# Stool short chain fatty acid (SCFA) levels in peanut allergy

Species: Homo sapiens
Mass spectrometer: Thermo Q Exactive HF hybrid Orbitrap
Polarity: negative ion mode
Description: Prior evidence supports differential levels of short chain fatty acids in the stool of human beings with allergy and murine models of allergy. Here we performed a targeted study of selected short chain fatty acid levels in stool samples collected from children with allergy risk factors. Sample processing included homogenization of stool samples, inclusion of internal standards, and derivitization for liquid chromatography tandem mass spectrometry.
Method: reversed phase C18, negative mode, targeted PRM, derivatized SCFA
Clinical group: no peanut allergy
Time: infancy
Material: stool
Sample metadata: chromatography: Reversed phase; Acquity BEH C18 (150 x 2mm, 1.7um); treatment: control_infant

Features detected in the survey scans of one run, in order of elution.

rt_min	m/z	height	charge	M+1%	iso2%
4.68	339.9117	9.8e3	-	-	-
4.68	161.8933	6.7e3	-	-	-
4.68	173.9256	5.2e3	-	-	-
4.68	168.9052	1.1e4	-	-	-
4.68	276.9224	9.1e3	-	-	-
4.68	353.8571	8.5e3	-	-	-
4.68	284.9546	8.4e3	-	-	-
4.68	290.9715	7.2e3	-	-	-
4.68	379.8401	5.9e3	-	-	-
4.68	171.9858	5.3e3	-	-	-
4.68	387.8762	5.1e3	-	-	-
4.69	314.9245	7.4e3	-	-	-
4.69	162.9818	6.7e3	-	-	-
4.69	458.8627	5.6e3	-	-	-
4.69	308.8988	5.2e3	-	-	-
4.69	445.8321	9.4e3	-	-	-
4.69	158.0145	8.3e3	-	-	-
4.69	278.9714	6.1e3	-	-	-
4.69	261.8512	5.5e3	-	-	-
4.70	256.9372	5.3e3	-	-	-
4.70	187.8606	1.4e4	-	-	-
4.70	155.9926	5.6e3	-	-	-
4.70	300.9195	7.7e3	-	-	-
4.70	394.8422	7.7e3	-	-	-
4.70	199.9210	6.1e3	-	-	-
4.71	404.8467	7.5e3	-	-	-
4.71	199.0972	6.2e3	-	-	-
4.71	298.9092	6.0e3	-	-	-
4.71	278.8535	6.0e3	-	-	-
4.71	254.0977	2.4e4	-	-	-
4.71	425.1323	9.3e3	-	-	-
4.71	156.9150	7.3e3	-	-	-
4.71	207.0509	6.6e3	-	-	-
4.71	306.8594	5.4e3	-	-	-
4.72	323.9007	1.7e4	-	-	-
4.72	339.9119	9.8e3	-	-	-
4.72	210.9369	7.4e3	-	-	-
4.72	317.0933	7.1e3	-	-	-
4.72	344.8671	6.7e3	-	-	-
4.72	169.0112	6.3e3	-	-	-
4.72	178.9038	6.3e3	-	-	-
4.72	489.8717	5.8e3	-	-	-
4.73	293.8852	2.6e4	-	-	-
4.73	251.0787	1.6e4	-	-	-
4.73	226.1105	6.7e3	-	-	-
4.73	198.8851	6.7e3	-	-	-
4.73	486.8340	6.3e3	-	-	-
4.73	226.8976	6.2e3	-	-	-
4.73	174.8645	5.5e3	-	-	-
4.73	385.8683	5.3e3	-	-	-
4.73	228.9028	5.5e3	-	-	-
4.74	244.9397	7.3e3	-	-	-
4.74	243.0102	5.2e3	-	-	-
4.75	199.8993	2.1e4	-	-	-
4.75	399.9204	1.4e4	-	-	-
4.75	168.9055	1.2e4	-	-	-
4.75	325.8626	7.6e3	-	-	-
4.75	359.8532	7.0e3	-	-	-
4.75	401.8830	6.8e3	-	-	-
4.75	183.9255	6.2e3	-	-	-
4.75	229.9878	2.6e4	-	-	-
4.75	451.1456	8.1e3	-	-	-
4.75	287.9130	7.8e3	-	-	-
4.75	312.9358	6.9e3	-	-	-
4.75	379.8400	6.4e3	-	-	-
4.75	182.9454	5.8e3	-	-	-
4.75	210.9287	5.3e3	-	-	-
4.76	350.9244	1.1e4	-	-	-
4.76	423.8438	6.6e3	-	-	-
4.76	365.8151	6.2e3	-	-	-
4.76	420.9074	5.9e3	-	-	-
4.76	323.9386	5.7e3	-	-	-
4.76	402.8994	5.5e3	-	-	-
4.76	396.8824	8.5e3	-	-	-
4.76	366.9311	7.3e3	-	-	-
4.76	187.9921	6.1e3	-	-	-
4.77	174.9141	2.2e4	-	-	-
4.77	161.8933	5.9e3	-	-	-
4.77	200.9192	5.9e3	-	-	-
4.77	235.8616	2.1e4	-	-	-
4.77	183.9127	8.8e3	-	-	-
4.77	363.8937	7.4e3	-	-	-
4.77	166.9426	7.1e3	-	-	-
4.77	318.8914	6.4e3	-	-	-
4.77	209.0665	6.3e3	-	-	-
4.77	183.0270	6.0e3	-	-	-
4.77	327.9744	1.4e4	-	-	-
4.77	188.9072	1.1e4	-	-	-
4.78	370.8870	1.1e4	-	-	-
4.78	339.9117	7.6e3	-	-	-
4.78	240.9029	7.0e3	-	-	-
4.78	192.9707	6.9e3	-	-	-
4.78	378.8458	6.9e3	-	-	-
4.78	226.8998	5.9e3	-	-	-
4.78	170.9025	5.7e3	-	-	-
4.79	151.0117	1.3e4	-	-	-
4.79	453.8217	9.5e3	-	-	-
4.79	180.9121	8.5e3	-	-	-
4.79	327.9072	7.4e3	-	-	-
4.79	210.9289	7.0e3	-	-	-
4.79	195.9067	6.2e3	-	-	-
4.79	185.1178	6.2e3	-	-	-
4.79	332.9325	5.2e3	-	-	-
4.79	199.8992	1.8e4	-	-	-
4.79	339.9107	1.0e4	-	-	-
4.79	259.0203	7.3e3	-	-	-
4.79	294.9152	6.3e3	-	-	-
4.79	177.9517	6.2e3	-	-	-
4.79	357.8391	5.9e3	-	-	-
4.79	332.8604	5.7e3	-	-	-
4.80	354.8966	9.6e3	-	-	-
4.80	237.9077	6.9e3	-	-	-
4.80	254.9267	5.8e3	-	-	-
4.80	180.8121	9.3e3	-	-	-
4.80	168.9054	9.0e3	-	-	-
4.80	156.9150	8.0e3	-	-	-
4.80	392.8702	6.6e3	-	-	-
4.80	227.9242	6.4e3	-	-	-
4.80	155.8734	6.0e3	-	-	-
4.80	404.8467	5.7e3	-	-	-
4.80	181.0158	1.1e4	-	-	-
4.80	458.8626	7.5e3	-	-	-
4.80	178.9936	7.3e3	-	-	-
4.80	171.9405	6.0e3	-	-	-
4.80	201.8948	5.3e3	-	-	-
4.81	327.8975	1.0e4	-	-	-
4.81	190.9748	8.0e3	-	-	-
4.81	224.8729	5.7e3	-	-	-
4.81	243.0108	5.6e3	-	-	-
4.81	178.9038	5.4e3	-	-	-
4.81	174.9966	2.4e4	-	-	-
4.81	199.8990	1.7e4	-	-	-
4.81	429.8603	1.1e4	-	-	-
4.81	417.9257	8.8e3	-	-	-
4.81	290.9715	8.5e3	-	-	-
4.81	200.9403	5.8e3	-	-	-
4.81	157.8623	5.7e3	-	-	-
4.82	235.9904	2.1e4	-	-	-
4.82	207.9842	1.0e4	-	-	-
4.82	271.9248	7.6e3	-	-	-
4.82	224.0676	1.8e4	-	-	-
4.82	199.9393	1.1e4	-	-	-
4.82	435.8947	6.2e3	-	-	-
4.82	394.8423	5.5e3	-	-	-
4.82	228.9029	5.2e3	-	-	-
4.83	339.9113	9.3e3	-	-	-
4.83	156.8942	8.9e3	-	-	-
4.83	210.9369	6.4e3	-	-	-
4.83	394.0567	1.4e4	-	-	-
4.83	306.8595	6.8e3	-	-	-
4.83	411.8554	6.5e3	-	-	-
4.83	245.9474	5.9e3	-	-	-
4.83	232.9389	5.3e3	-	-	-
4.84	423.8437	7.1e3	-	-	-
4.84	401.8830	6.0e3	-	-	-
4.84	475.8604	5.6e3	-	-	-
4.84	392.7813	1.1e4	-	-	-
4.85	226.9696	7.8e3	-	-	-
4.85	199.8991	2.0e4	-	-	-
4.85	164.8354	1.6e4	-	-	-
4.85	325.9068	6.8e3	-	-	-
4.85	227.9667	5.7e3	-	-	-
4.86	226.9001	7.6e3	-	-	-
4.86	166.0132	6.9e3	-	-	-
4.86	168.9054	8.9e3	-	-	-
4.86	155.8734	7.8e3	-	-	-
4.86	158.0145	6.3e3	-	-	-
4.86	187.9921	5.6e3	-	-	-
4.87	355.8938	6.6e3	-	-	-
4.87	157.8623	5.8e3	-	-	-
4.87	308.8988	5.5e3	-	-	-
4.87	187.9341	5.5e3	-	-	-
4.87	226.1106	7.0e3	-	-	-
4.87	210.9291	5.9e3	-	-	-
4.87	199.8991	1.8e4	-	-	-
4.87	359.8531	6.9e3	-	-	-
4.88	457.1585	1.1e4	-	-	-
4.88	186.9335	6.0e3	-	-	-
4.88	287.9190	5.8e3	-	-	-
4.88	404.8466	5.8e3	-	-	-
4.89	168.9053	1.2e4	-	-	-
4.89	373.8487	8.2e3	-	-	-
4.89	207.0509	7.4e3	-	-	-
4.89	411.8818	6.4e3	-	-	-
4.89	339.9115	9.1e3	-	-	-
4.89	237.9076	6.6e3	-	-	-
4.89	302.9426	5.5e3	-	-	-
4.89	162.9818	5.5e3	-	-	-
4.89	210.9290	5.4e3	-	-	-
4.90	316.8877	1.2e4	-	-	-
4.90	294.9152	7.0e3	-	-	-
4.90	356.9414	5.2e3	-	-	-
4.91	281.0895	1.2e4	-	-	-
4.91	156.9150	7.2e3	-	-	-
4.91	169.0112	6.2e3	-	-	-
4.91	332.9225	6.0e3	-	-	-
4.91	227.9242	5.6e3	-	-	-
4.92	168.9054	9.7e3	-	-	-
4.92	485.1533	8.7e3	-	-	-
4.92	309.9818	8.2e3	-	-	-
4.93	181.0158	1.1e4	-	-	-
4.93	243.0106	5.3e3	-	-	-
4.93	174.9965	2.2e4	-	-	-
4.93	235.9904	1.9e4	-	-	-
4.93	495.8468	9.8e3	-	-	-
4.93	207.9842	9.3e3	-	-	-
4.93	312.9357	7.4e3	-	-	-
4.93	228.9636	6.2e3	-	-	-
4.93	254.9417	6.1e3	-	-	-
4.93	167.0707	5.5e3	-	-	-
4.93	232.9390	5.4e3	-	-	-
4.93	327.9071	7.0e3	-	-	-
4.93	210.9368	6.3e3	-	-	-
4.93	178.9037	5.4e3	-	-	-
4.94	196.9435	8.7e3	-	-	-
4.94	200.9192	5.5e3	-	-	-
4.95	215.0097	2.8e4	-	-	-
4.95	300.9195	7.6e3	-	-	-
4.95	168.9055	9.2e3	-	-	-
4.95	215.9264	6.5e3	-	-	-
4.95	354.8963	5.9e3	-	-	-
4.95	195.9067	5.4e3	-	-	-
4.95	164.8948	5.4e3	-	-	-
4.96	180.9291	1.3e4	-	-	-
4.96	226.8994	8.3e3	-	-	-
4.96	162.9818	6.6e3	-	-	-
4.96	303.9323	6.0e3	-	-	-
4.96	168.8356	5.8e3	-	-	-
4.96	344.9795	5.7e3	-	-	-
4.96	401.9262	5.6e3	-	-	-
4.96	157.8622	5.5e3	-	-	-
4.96	232.9869	9.5e3	-	-	-
4.96	166.0123	7.5e3	-	-	-
4.96	250.9159	6.3e3	-	-	-
4.96	213.8874	5.8e3	-	-	-
4.97	199.8990	1.7e4	-	-	-
4.97	339.9120	1.0e4	-	-	-
4.97	180.0409	6.5e3	-	-	-
4.97	363.8764	5.4e3	-	-	-
4.97	161.8841	6.2e3	-	-	-
4.97	186.9334	5.4e3	-	-	-
4.97	402.8993	6.8e3	-	-	-
4.97	323.9387	6.5e3	-	-	-
4.97	458.8625	6.4e3	-	-	-
4.97	475.8605	5.5e3	-	-	-
4.98	248.9001	2.7e4	-	-	-
4.98	235.8615	2.0e4	-	-	-
4.98	339.9108	6.8e3	-	-	-
4.98	171.9860	6.3e3	-	-	-
4.98	242.8760	5.9e3	-	-	-
4.98	199.8991	1.6e4	-	-	-
4.98	384.8628	9.4e3	-	-	-
4.98	168.9053	8.4e3	-	-	-
4.98	186.1131	6.4e3	-	-	-
4.99	210.9296	6.9e3	-	-	-
4.99	212.9840	5.3e3	-	-	-
4.99	363.8899	7.5e3	-	-	-
5.00	183.9126	7.2e3	-	-	-
5.00	383.8520	6.5e3	-	-	-
5.00	438.8571	5.6e3	-	-	-
5.00	245.9474	5.5e3	-	-	-
5.00	192.9706	8.2e3	-	-	-
5.00	168.9051	9.2e3	-	-	-
5.01	174.9966	2.3e4	-	-	-
5.01	332.9225	1.1e4	-	-	-
5.01	190.9748	8.5e3	-	-	-
5.01	187.8884	7.3e3	-	-	-
5.01	300.9323	6.7e3	-	-	-
5.01	264.9096	5.5e3	-	-	-
5.01	366.9312	5.7e3	-	-	-
5.01	332.9325	5.1e3	-	-	-
5.02	199.8991	1.9e4	-	-	-
5.02	181.0159	1.1e4	-	-	-
5.02	411.8818	5.6e3	-	-	-
5.02	235.9904	2.0e4	-	-	-
5.02	207.9843	8.7e3	-	-	-
5.02	411.8555	7.6e3	-	-	-
5.02	239.0149	7.3e3	-	-	-
5.02	178.9038	6.7e3	-	-	-
5.02	184.8892	6.3e3	-	-	-
5.02	243.0106	5.9e3	-	-	-
5.02	237.9561	5.5e3	-	-	-
5.03	339.9110	9.5e3	-	-	-
5.03	363.8764	6.1e3	-	-	-
5.03	318.8915	5.8e3	-	-	-
5.03	354.8970	7.7e3	-	-	-
5.03	325.9069	6.2e3	-	-	-
5.04	154.9179	1.8e4	-	-	-
5.04	360.1056	1.0e4	-	-	-
5.04	155.8734	6.4e3	-	-	-
5.04	376.8862	5.4e3	-	-	-
5.04	180.8125	1.2e4	-	-	-
5.04	156.9150	6.7e3	-	-	-
5.04	355.8620	6.1e3	-	-	-
5.04	344.8671	5.4e3	-	-	-
5.04	373.8486	5.3e3	-	-	-
5.04	199.8991	1.6e4	-	-	-
5.04	339.9105	8.7e3	-	-	-
5.04	281.8552	5.9e3	-	-	-
5.05	378.8458	8.1e3	-	-	-
5.05	171.9405	7.4e3	-	-	-
5.05	227.9243	7.2e3	-	-	-
5.05	294.9152	6.2e3	-	-	-
5.05	174.9141	2.4e4	-	-	-
5.05	256.9373	7.0e3	-	-	-
5.06	181.9371	1.3e4	-	-	-
5.06	404.8469	7.2e3	-	-	-
5.06	215.9264	6.4e3	-	-	-
5.06	187.9921	6.2e3	-	-	-
5.06	162.9328	5.3e3	-	-	-
5.06	383.8519	6.6e3	-	-	-
5.06	355.8938	5.9e3	-	-	-
5.07	271.9248	9.7e3	-	-	-
5.07	301.8783	6.5e3	-	-	-
5.07	278.9714	5.5e3	-	-	-
5.07	210.9292	5.2e3	-	-	-
5.07	168.9054	1.0e4	-	-	-
5.07	243.0106	6.4e3	-	-	-
5.07	401.9263	5.7e3	-	-	-
5.08	174.9977	1.4e4	-	-	-
5.08	212.9840	7.1e3	-	-	-
5.08	401.8831	5.7e3	-	-	-
5.08	213.8874	5.5e3	-	-	-
5.09	230.9774	5.5e3	-	-	-
5.10	410.8131	7.1e3	-	-	-
5.10	174.9333	7.1e3	-	-	-
5.10	210.9298	5.9e3	-	-	-
5.10	363.8764	5.6e3	-	-	-
5.10	324.9430	8.9e3	-	-	-
5.10	213.8730	6.1e3	-	-	-
5.10	224.8730	5.7e3	-	-	-
5.10	194.9663	5.2e3	-	-	-
5.10	210.9369	7.8e3	-	-	-
5.10	244.9397	6.8e3	-	-	-
5.10	226.9112	6.7e3	-	-	-
5.10	182.9880	6.3e3	-	-	-
5.10	226.9696	6.1e3	-	-	-
5.10	302.9426	6.0e3	-	-	-
5.11	171.0194	9.5e3	-	-	-
5.11	222.9062	5.4e3	-	-	-
5.11	237.9077	5.7e3	-	-	-
5.11	411.8820	5.1e3	-	-	-
5.12	423.8438	6.2e3	-	-	-
5.12	180.8132	7.2e3	-	-	-
5.13	199.8992	1.6e4	-	-	-
5.13	259.9165	5.5e3	-	-	-
5.13	362.9416	5.3e3	-	-	-
5.13	168.9053	1.0e4	-	-	-
5.13	228.9029	5.1e3	-	-	-
5.14	339.9118	8.4e3	-	-	-
5.14	311.8523	5.8e3	-	-	-
5.14	173.9257	5.4e3	-	-	-
5.14	192.9707	6.1e3	-	-	-
5.14	160.9616	5.8e3	-	-	-
5.14	194.9664	5.1e3	-	-	-
5.14	199.8991	1.3e4	-	-	-
5.14	272.9546	8.7e3	-	-	-
5.14	383.8520	5.9e3	-	-	-
5.14	355.8619	5.4e3	-	-	-
5.15	292.9871	1.2e4	-	-	-
5.15	168.9054	8.9e3	-	-	-
5.15	212.9840	7.3e3	-	-	-
5.15	365.8152	6.0e3	-	-	-
5.15	215.0097	2.5e4	-	-	-
5.15	174.9154	1.7e4	-	-	-
5.15	235.8634	1.3e4	-	-	-
5.15	309.9818	8.3e3	-	-	-
5.15	250.9160	7.2e3	-	-	-
5.15	170.9025	6.1e3	-	-	-
5.15	220.9128	6.0e3	-	-	-
5.15	182.9880	5.6e3	-	-	-
5.15	437.8146	5.5e3	-	-	-
5.16	260.9203	7.0e3	-	-	-
5.16	154.9458	6.0e3	-	-	-
5.16	270.0736	3.0e4	-	-	-
5.16	389.9413	1.1e4	-	-	-
5.16	288.9369	9.6e3	-	-	-
5.16	339.9112	9.2e3	-	-	-
5.16	361.0467	8.4e3	-	-	-
5.16	401.9261	6.2e3	-	-	-
5.16	177.9517	5.6e3	-	-	-
5.16	442.8947	5.2e3	-	-	-
5.16	278.9714	5.1e3	-	-	-
5.17	393.0373	2.2e4	-	-	-
5.17	235.9903	1.9e4	-	-	-
5.17	387.9442	1.7e4	-	-	-
5.17	321.0376	1.2e4	-	-	-
5.17	199.8988	1.0e4	-	-	-
5.17	467.0416	9.6e3	-	-	-
5.17	347.1115	8.2e3	-	-	-
5.17	215.9264	5.6e3	-	-	-
5.17	243.0108	5.6e3	-	-	-
5.17	408.0017	2.8e4	-	-	-
5.17	360.9779	1.1e4	-	-	-
5.17	207.9841	8.6e3	-	-	-
5.17	162.9818	7.0e3	-	-	-
5.17	185.0427	6.3e3	-	-	-
5.17	226.9005	5.9e3	-	-	-
5.17	156.9150	5.9e3	-	-	-
5.17	363.0041	5.1e3	-	-	-
